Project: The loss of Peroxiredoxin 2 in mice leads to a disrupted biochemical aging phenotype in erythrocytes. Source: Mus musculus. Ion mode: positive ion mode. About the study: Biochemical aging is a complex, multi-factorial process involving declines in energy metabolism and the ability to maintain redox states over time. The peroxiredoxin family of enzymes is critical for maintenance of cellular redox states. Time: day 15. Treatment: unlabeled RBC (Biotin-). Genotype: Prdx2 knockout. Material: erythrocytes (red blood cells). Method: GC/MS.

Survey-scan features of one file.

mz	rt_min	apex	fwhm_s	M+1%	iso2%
170.0	7.87	1.3e5	2	-	-
208.3	7.87	9.8e4	1	-	-
149.2	7.87	7.0e4	3	-	-
233.2	7.88	3.0e5	1	-	-
148.1	7.88	2.5e5	1	-	-
146.6	7.88	2.1e5	2	-	-
234.2	7.88	9.8e4	1	-	-
133.2	7.88	1.5e5	1	19	22
189.2	7.88	1.1e5	1	-	-
245.1	7.88	1.0e5	1	-	-
55.1	7.88	1.0e5	1	-	-
221.2	7.88	7.9e4	1	-	-
190.1	7.88	7.6e4	2	-	-
72.1	7.89	1.9e5	2	-	-
190.9	7.89	9.1e4	4	-	-
179.1	7.89	9.0e4	1	-	-
71.2	7.89	7.3e4	1	-	-
59.1	7.89	6.9e4	2	-	-
52.3	7.89	6.8e4	1	-	-
120.0	7.90	6.6e4	1	-	-
133.1	7.93	7.4e4	2	-	-
206.4	7.94	1.2e5	3	-	-
58.1	7.95	6.3e4	1	-	-
69.0	7.96	1.1e5	4	-	-
192.5	7.98	6.3e4	2	-	-
74.3	7.99	7.5e4	4	-	-
96.1	7.99	6.6e4	2	-	-
149.2	7.99	7.2e4	2	-	-
206.3	8.00	1.2e5	2	-	-
59.0	8.00	7.1e4	3	-	-
115.0	8.01	6.2e4	2	-	-
191.1	8.02	8.2e4	3	-	-
146.1	8.07	1.3e5	1	-	-
57.1	8.07	6.4e4	1	-	-
76.0	8.07	1.8e5	1	-	-
271.2	8.07	1.5e5	1	-	-
269.4	8.07	1.3e5	1	-	-
192.1	8.07	1.1e5	1	-	-
179.1	8.07	9.6e4	1	-	-
193.7	8.07	9.1e4	2	-	-
298.2	8.07	7.1e4	2	-	-
91.0	8.07	6.8e4	1	-	-
180.1	8.08	1.9e5	1	19	-
208.1	8.08	1.8e5	4	-	-
148.2	8.08	1.8e5	2	-	-
193.0	8.08	1.4e5	1	-	-
149.1	8.08	1.2e5	2	-	-
103.1	8.08	1.1e5	2	-	-
104.1	8.08	9.8e4	1	-	-
178.0	8.08	8.4e4	2	-	-
117.1	8.08	8.4e4	1	-	-
190.6	8.08	7.8e4	4	-	-
70.1	8.08	7.8e4	1	-	-
132.1	8.08	7.7e4	1	-	-
191.3	8.08	7.3e4	3	-	-
124.1	8.08	7.0e4	1	-	-
102.1	8.08	6.8e4	2	-	-
124.9	8.08	6.8e4	2	-	-
116.4	8.08	6.7e4	1	-	-
299.1	8.08	6.5e4	2	-	-
209.2	8.09	1.3e5	2	-	-
205.1	8.09	7.4e4	2	-	-
96.1	8.10	6.8e4	4	-	-
192.1	8.12	6.2e4	2	-	-
202.2	8.12	2.9e5	1	25	-
188.2	8.12	2.8e5	1	21	25
133.1	8.12	2.0e5	2	-	-
306.3	8.12	1.6e5	1	-	-
117.1	8.12	1.6e5	1	-	-
216.3	8.12	1.4e5	1	-	-
70.1	8.12	1.2e5	1	-	-
142.1	8.12	1.2e5	1	-	-
132.1	8.12	1.0e5	1	-	-
130.0	8.12	8.7e4	2	-	-
217.2	8.12	8.6e4	1	-	-
115.2	8.12	7.9e4	1	-	-
292.3	8.12	6.8e4	1	-	-
116.1	8.12	6.4e4	1	-	-
231.4	8.12	3.0e5	2	-	-
131.1	8.12	1.3e5	2	-	-
101.2	8.12	1.1e5	1	-	-
163.1	8.12	7.6e4	1	-	-
98.1	8.12	7.5e4	1	-	-
145.1	8.13	6.3e4	2	-	-
176.2	8.13	1.1e5	1	-	-
95.3	8.13	6.3e4	1	-	-
128.2	8.14	6.2e4	1	-	-
133.3	8.14	1.2e5	2	-	-
59.1	8.15	1.7e5	2	-	-
231.2	8.15	1.6e5	1	-	-
58.1	8.15	1.2e5	1	-	-
69.1	8.15	1.1e5	6	-	-
71.1	8.15	1.1e5	2	-	-
121.4	8.15	9.4e4	1	-	-
229.2	8.15	9.0e4	2	-	-
57.1	8.15	9.0e4	1	-	-
152.8	8.15	8.6e4	1	-	-
66.0	8.15	8.6e4	2	-	-
257.3	8.15	7.5e4	1	-	-
55.0	8.15	6.9e4	2	-	-
56.2	8.15	6.8e4	3	-	-
153.8	8.15	1.3e5	2	-	-
132.4	8.15	1.0e5	2	-	-
145.4	8.15	8.5e4	2	-	-
228.2	8.15	8.1e4	2	-	-
112.2	8.15	7.7e4	1	-	-
86.0	8.15	7.3e4	2	-	-
140.2	8.16	1.1e5	2	-	-
84.1	8.16	6.5e4	2	-	-
206.2	8.17	1.1e5	1	-	-
209.1	8.17	7.1e4	3	-	-
50.9	8.20	6.8e4	1	-	-
191.0	8.22	1.1e5	2	-	-
314.1	8.22	9.9e4	1	-	-
84.1	8.22	6.2e4	1	-	-
96.1	8.23	7.4e4	2	-	-
282.2	8.25	6.2e4	1	-	-
148.1	8.26	6.4e4	4	-	-
205.4	8.26	6.4e4	1	-	-
221.2	8.29	1.0e5	2	-	-
205.7	8.29	8.2e4	1	-	-
263.1	8.29	1.2e5	1	21	-
206.5	8.30	1.1e5	1	-	-
209.2	8.31	7.6e4	1	-	-
146.4	8.32	1.7e5	1	-	-
281.2	8.32	1.2e5	2	-	-
191.0	8.33	8.9e4	2	-	-
149.2	8.35	6.4e4	6	-	-
148.1	8.36	8.8e4	1	-	-
133.0	8.36	8.5e4	1	-	-
206.1	8.37	8.1e4	3	-	-
133.3	8.37	6.1e4	4	-	-
96.2	8.38	7.5e4	3	-	-
99.9	8.38	8.4e4	1	-	-
143.2	8.39	1.5e5	1	-	-
329.2	8.39	1.4e5	1	17	15
100.2	8.39	9.8e4	1	-	-
314.3	8.39	9.2e4	2	-	-
114.4	8.39	7.6e4	2	-	-
171.1	8.39	7.1e4	1	-	-
72.2	8.39	1.7e5	2	-	-
66.2	8.39	7.1e4	2	-	-
205.7	8.42	6.2e4	2	-	-
69.1	8.43	7.7e4	1	-	-
76.1	8.44	7.5e4	3	-	-
77.1	8.45	1.3e5	11	-	-
148.1	8.46	1.0e5	2	-	-
96.2	8.47	7.8e4	2	-	-
146.1	8.47	7.4e4	2	-	-
260.1	8.48	1.5e5	1	-	-
299.1	8.48	6.3e4	1	-	-
260.3	8.48	1.8e5	2	-	-
206.3	8.48	7.7e4	3	-	-
209.1	8.48	1.0e5	2	-	-
191.1	8.48	7.9e4	1	-	-
66.0	8.49	7.9e4	1	-	-
128.8	8.50	6.9e4	1	-	-
129.2	8.51	7.6e4	1	-	-
74.1	8.52	8.4e4	5	-	-
100.1	8.52	6.8e4	2	-	-
115.2	8.52	9.4e4	2	-	-
116.1	8.52	8.0e4	2	-	-
133.0	8.52	7.3e4	2	-	-
59.2	8.52	6.3e4	2	-	-
299.0	8.53	1.6e5	2	33	17
74.7	8.55	1.3e5	3	-	-
282.1	8.55	6.1e4	2	-	-
146.4	8.56	1.2e5	1	-	-
58.1	8.57	1.9e5	1	-	-
208.9	8.57	7.3e4	2	-	-
84.1	8.57	1.1e5	1	-	-
69.0	8.58	7.6e4	7	-	-
72.3	8.59	8.8e4	4	-	-
133.2	8.59	6.8e4	1	-	-
206.6	8.60	1.6e5	3	-	-
209.2	8.60	8.3e4	3	-	-
146.1	8.60	7.0e4	5	-	-
149.2	8.62	7.9e4	1	-	-
77.3	8.63	8.2e4	3	-	-
96.1	8.63	6.2e4	1	-	-
76.7	8.65	7.7e4	2	-	-
72.6	8.65	1.1e5	2	-	-
209.1	8.66	7.3e4	2	-	-
299.1	8.67	6.3e4	1	-	-
206.3	8.67	9.9e4	2	-	-
95.1	8.67	6.2e4	1	-	-
281.1	8.68	9.2e4	10	22	-
69.0	8.68	8.8e4	3	-	-
74.2	8.68	9.6e4	4	-	-
210.8	8.69	1.3e5	2	-	-
146.6	8.69	1.0e5	2	-	-
133.2	8.69	6.1e4	2	-	-
211.2	8.70	9.9e4	2	-	-
191.1	8.71	1.0e5	2	-	-
146.5	8.74	1.3e5	2	-	-
208.3	8.75	1.1e5	2	-	-
281.1	8.76	1.1e5	2	-	-
149.1	8.76	7.4e4	3	-	-
217.3	8.79	6.7e4	2	-	-
102.1	8.80	1.5e5	1	-	-
